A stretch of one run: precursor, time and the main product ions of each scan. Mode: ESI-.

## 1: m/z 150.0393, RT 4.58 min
Dominant (> 25 %): 48.992 | Intermediate (5–25 %): 46.996

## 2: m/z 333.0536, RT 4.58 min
Dominant (> 25 %): 89.024, 102.053, 130.091, 146.040, 148.045, 152.995 | Intermediate (5–25 %): 74.021, 112.006, 153.033

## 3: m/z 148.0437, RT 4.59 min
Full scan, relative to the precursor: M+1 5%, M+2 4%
Dominant (> 25 %): 46.998

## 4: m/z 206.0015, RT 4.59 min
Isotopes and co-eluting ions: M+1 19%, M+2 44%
Dominant (> 25 %): 46.995 | Intermediate (5–25 %): 130.086

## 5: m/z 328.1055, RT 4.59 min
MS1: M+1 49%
Dominant (> 25 %): 46.997, 59.014, 71.017, 89.023, 148.044 | Intermediate (5–25 %): 100.037, 101.025, 113.023, 119.037 | Minor (≤ 5 %): 74.022, 87.011, 98.024, 113.035, 125.025, 127.089, 130.084, 134.050, 185.052, 218.101, 227.138, 240.092, 284.157

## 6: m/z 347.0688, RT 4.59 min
Dominant (> 25 %): 74.025, 116.036, 160.058 | Intermediate (5–25 %): 61.989, 72.042, 98.027, 144.036, 148.039, 185.065, 216.053, 246.066 | Minor (≤ 5 %): 46.996, 83.012, 88.039, 98.061, 99.931, 114.022, 126.019, 126.901, 148.910, 186.036, 216.045

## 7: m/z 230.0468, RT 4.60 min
Dominant (> 25 %): 46.995, 74.027 | Intermediate (5–25 %): 98.029, 130.083, 148.049 | Minor (≤ 5 %): 59.014, 71.046, 98.060, 100.034, 100.042, 148.037

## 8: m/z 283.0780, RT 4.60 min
Dominant (> 25 %): 61.989

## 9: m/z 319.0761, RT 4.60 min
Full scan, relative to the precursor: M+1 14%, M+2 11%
Dominant (> 25 %): 46.996, 148.047 | Intermediate (5–25 %): 61.988, 88.043, 100.040, 130.083 | Minor (≤ 5 %): 98.022, 100.008, 112.038, 120.975, 146.084, 187.037, 188.044, 218.101

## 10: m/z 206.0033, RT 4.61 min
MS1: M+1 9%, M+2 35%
Dominant (> 25 %): 46.997

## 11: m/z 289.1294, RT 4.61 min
Dominant (> 25 %): 41.997, 125.076, 152.080, 153.062 | Intermediate (5–25 %): 82.065, 99.052, 110.062, 116.032, 151.049

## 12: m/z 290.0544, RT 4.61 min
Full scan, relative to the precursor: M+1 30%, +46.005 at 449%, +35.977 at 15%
Dominant (> 25 %): 46.994, 47.001 | Intermediate (5–25 %): 125.074, 148.042, 153.999, 160.058

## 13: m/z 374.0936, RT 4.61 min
Dominant (> 25 %): 148.045 | Intermediate (5–25 %): 100.039, 119.031, 152.993 | Minor (≤ 5 %): 59.015, 78.959, 89.020, 101.022, 142.050

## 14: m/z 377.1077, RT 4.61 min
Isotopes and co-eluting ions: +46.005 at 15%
Dominant (> 25 %): 130.084, 148.042, 152.991, 377.106 | Intermediate (5–25 %): 59.014, 61.987, 74.020, 98.027, 156.048, 218.103, 301.033, 316.991

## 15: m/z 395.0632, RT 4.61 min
Dominant (> 25 %): 46.998, 148.040 | Intermediate (5–25 %): 59.012, 72.993, 130.088, 144.035, 154.060, 174.085, 319.010, 377.096

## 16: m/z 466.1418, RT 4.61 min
Dominant (> 25 %): 92.921, 130.091, 146.077, 148.042, 160.052, 160.063, 214.970, 245.108, 346.000

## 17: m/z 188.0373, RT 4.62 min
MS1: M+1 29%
Dominant (> 25 %): 130.088

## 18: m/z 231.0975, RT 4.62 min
Dominant (> 25 %): 46.998, 74.026, 88.039, 101.066, 102.056, 112.036, 127.019, 130.084, 131.090, 149.044, 171.015, 171.139

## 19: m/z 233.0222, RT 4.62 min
Dominant (> 25 %): 61.989 | Intermediate (5–25 %): 46.998, 59.013 | Minor (≤ 5 %): 101.073

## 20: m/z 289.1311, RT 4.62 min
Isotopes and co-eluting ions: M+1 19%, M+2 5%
Dominant (> 25 %): 41.998, 88.039, 120.044, 121.040, 125.071, 143.046, 148.044, 149.039, 152.082, 153.054

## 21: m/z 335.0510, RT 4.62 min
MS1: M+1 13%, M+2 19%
Dominant (> 25 %): 46.997, 148.042 | Intermediate (5–25 %): 100.042 | Minor (≤ 5 %): 147.047, 153.066, 164.073

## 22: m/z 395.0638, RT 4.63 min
Dominant (> 25 %): 46.996, 59.015, 148.045 | Intermediate (5–25 %): 116.928, 117.015, 130.049, 149.049, 157.082, 169.962, 174.074, 319.008

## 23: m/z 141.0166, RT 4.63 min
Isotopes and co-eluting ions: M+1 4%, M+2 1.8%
Dominant (> 25 %): 59.016

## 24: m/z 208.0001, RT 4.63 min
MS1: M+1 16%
Dominant (> 25 %): 46.996 | Minor (≤ 5 %): 48.990, 148.049

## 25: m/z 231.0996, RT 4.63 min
Dominant (> 25 %): 43.017, 46.995, 59.011, 73.041, 74.025, 86.023, 88.039, 101.072, 111.950, 127.021, 128.041, 131.093, 149.047, 171.137

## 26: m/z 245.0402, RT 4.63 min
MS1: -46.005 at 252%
Dominant (> 25 %): 59.018, 61.987, 61.995, 72.046, 74.022, 116.038 | Intermediate (5–25 %): 46.995, 84.012, 98.020, 98.031, 129.105

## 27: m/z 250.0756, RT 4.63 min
Dominant (> 25 %): 73.013, 103.020 | Intermediate (5–25 %): 61.984, 89.020, 103.028, 121.026, 130.943, 148.039, 192.059

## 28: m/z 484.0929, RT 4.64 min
Dominant (> 25 %): 148.047, 484.092

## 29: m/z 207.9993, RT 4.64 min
Dominant (> 25 %): 46.996 | Minor (≤ 5 %): 41.002

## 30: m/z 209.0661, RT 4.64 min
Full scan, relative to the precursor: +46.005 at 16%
Dominant (> 25 %): 46.991, 47.998, 61.990

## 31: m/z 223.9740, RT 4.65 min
Dominant (> 25 %): 46.997, 59.013, 75.013, 107.035, 148.040

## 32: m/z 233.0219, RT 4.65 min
Dominant (> 25 %): 61.988 | Intermediate (5–25 %): 59.015, 129.021, 154.944

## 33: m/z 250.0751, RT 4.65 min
Dominant (> 25 %): 46.993, 48.991, 61.989, 73.010, 89.021, 103.023, 121.033, 148.040

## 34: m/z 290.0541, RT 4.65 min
Dominant (> 25 %): 41.998, 46.997, 87.061, 88.040, 89.023, 125.073, 130.084, 148.040, 153.090, 186.118

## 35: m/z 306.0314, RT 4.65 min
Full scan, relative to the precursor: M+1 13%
Dominant (> 25 %): 46.998, 148.044 | Intermediate (5–25 %): 43.021, 84.950, 85.011, 111.017, 112.021, 114.017, 216.055, 217.978, 229.985, 306.030

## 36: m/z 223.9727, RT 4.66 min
Dominant (> 25 %): 46.996 | Intermediate (5–25 %): 59.008, 103.058, 118.043

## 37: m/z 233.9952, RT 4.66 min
Dominant (> 25 %): 61.988, 126.031 | Intermediate (5–25 %): 74.022, 82.030, 89.021, 98.024, 128.035

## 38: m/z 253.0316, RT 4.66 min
Dominant (> 25 %): 61.987, 89.020

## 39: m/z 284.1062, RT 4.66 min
Dominant (> 25 %): 61.990 | Intermediate (5–25 %): 114.053 | Minor (≤ 5 %): 41.994, 41.999, 46.994, 47.001, 62.984, 143.038

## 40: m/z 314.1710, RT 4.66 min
Dominant (> 25 %): 59.012, 74.022, 75.008, 128.033, 130.091, 148.040, 154.060, 170.047, 183.147, 217.002

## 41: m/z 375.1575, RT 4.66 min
Dominant (> 25 %): 41.995, 154.062, 252.100, 313.115 | Intermediate (5–25 %): 59.015, 111.021, 148.045, 150.042, 152.996, 217.004, 224.082, 239.087, 296.078

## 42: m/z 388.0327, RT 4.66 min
Dominant (> 25 %): 148.040, 148.051, 149.052, 152.988, 154.071, 173.087, 217.120, 306.022, 306.042

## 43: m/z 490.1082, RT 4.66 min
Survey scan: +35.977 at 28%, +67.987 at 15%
Dominant (> 25 %): 61.987, 144.079, 148.039, 306.037, 319.081

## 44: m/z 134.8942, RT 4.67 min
Dominant (> 25 %): 42.998, 99.930

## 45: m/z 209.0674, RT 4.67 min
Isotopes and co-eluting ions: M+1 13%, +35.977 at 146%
Dominant (> 25 %): 59.009

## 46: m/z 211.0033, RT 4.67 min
Dominant (> 25 %): 46.996, 78.959, 115.023, 121.040, 211.006

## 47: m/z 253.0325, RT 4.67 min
Dominant (> 25 %): 61.988, 100.003, 115.018, 116.076, 190.033

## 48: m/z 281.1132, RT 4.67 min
Dominant (> 25 %): 59.012, 61.991 | Intermediate (5–25 %): 42.001, 72.018, 73.041, 74.027, 101.026, 173.096, 180.064, 180.075, 237.092

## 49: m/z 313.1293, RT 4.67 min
Dominant (> 25 %): 46.995, 61.993, 74.018, 82.024, 91.022, 100.037, 128.033, 128.041, 130.086, 170.034, 171.010

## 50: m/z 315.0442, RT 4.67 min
Dominant (> 25 %): 59.013, 128.041, 148.042, 173.011, 217.002, 255.230 | Intermediate (5–25 %): 156.979

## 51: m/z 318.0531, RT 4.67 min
Dominant (> 25 %): 128.035, 182.013, 187.043, 217.047, 226.000 | Intermediate (5–25 %): 46.994, 74.029, 89.022, 157.025, 160.058, 166.982, 217.066

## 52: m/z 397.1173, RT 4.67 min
Dominant (> 25 %): 59.014, 116.029, 128.033, 145.028, 148.040, 148.052, 186.054, 187.043, 217.000, 217.045, 217.107, 226.002, 247.929, 277.067, 307.080, 319.010, 397.112

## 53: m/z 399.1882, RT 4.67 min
Dominant (> 25 %): 59.014, 88.040, 219.108, 294.113, 307.077, 325.183, 399.184

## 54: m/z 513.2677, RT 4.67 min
Dominant (> 25 %): 226.000, 283.991, 294.113, 321.044, 327.003, 343.105, 513.260

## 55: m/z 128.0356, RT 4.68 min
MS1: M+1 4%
Dominant (> 25 %): 128.036

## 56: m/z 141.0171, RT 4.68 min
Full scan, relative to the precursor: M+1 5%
Dominant (> 25 %): 59.015

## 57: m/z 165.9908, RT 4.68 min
Dominant (> 25 %): 59.014 | Intermediate (5–25 %): 45.992

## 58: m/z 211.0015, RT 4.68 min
Dominant (> 25 %): 61.985, 78.955, 78.963, 115.023, 130.084, 147.030

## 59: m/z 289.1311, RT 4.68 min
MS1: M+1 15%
Dominant (> 25 %): 42.000, 59.014, 89.021, 99.061, 110.053, 112.041, 120.042, 125.068, 135.049, 139.048, 152.076, 152.089, 153.060

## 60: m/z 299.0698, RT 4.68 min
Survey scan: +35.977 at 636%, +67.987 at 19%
Dominant (> 25 %): 59.010, 128.033, 157.034 | Intermediate (5–25 %): 61.984, 130.081, 153.064, 173.000

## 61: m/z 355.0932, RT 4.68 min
Dominant (> 25 %): 59.013, 128.035, 168.030, 168.037, 174.985, 235.080, 250.085, 294.081

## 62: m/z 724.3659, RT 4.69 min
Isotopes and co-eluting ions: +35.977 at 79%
Dominant (> 25 %): 229.135, 273.131, 694.340 | Intermediate (5–25 %): 154.049, 331.186, 694.321

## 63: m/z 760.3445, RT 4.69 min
Dominant (> 25 %): 694.336, 694.366, 724.360, 760.344 | Intermediate (5–25 %): 692.335, 706.358, 724.409, 725.336, 725.358

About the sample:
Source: Homo sapiens
Mass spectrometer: ABI Sciex 6600 TripleTOF
Run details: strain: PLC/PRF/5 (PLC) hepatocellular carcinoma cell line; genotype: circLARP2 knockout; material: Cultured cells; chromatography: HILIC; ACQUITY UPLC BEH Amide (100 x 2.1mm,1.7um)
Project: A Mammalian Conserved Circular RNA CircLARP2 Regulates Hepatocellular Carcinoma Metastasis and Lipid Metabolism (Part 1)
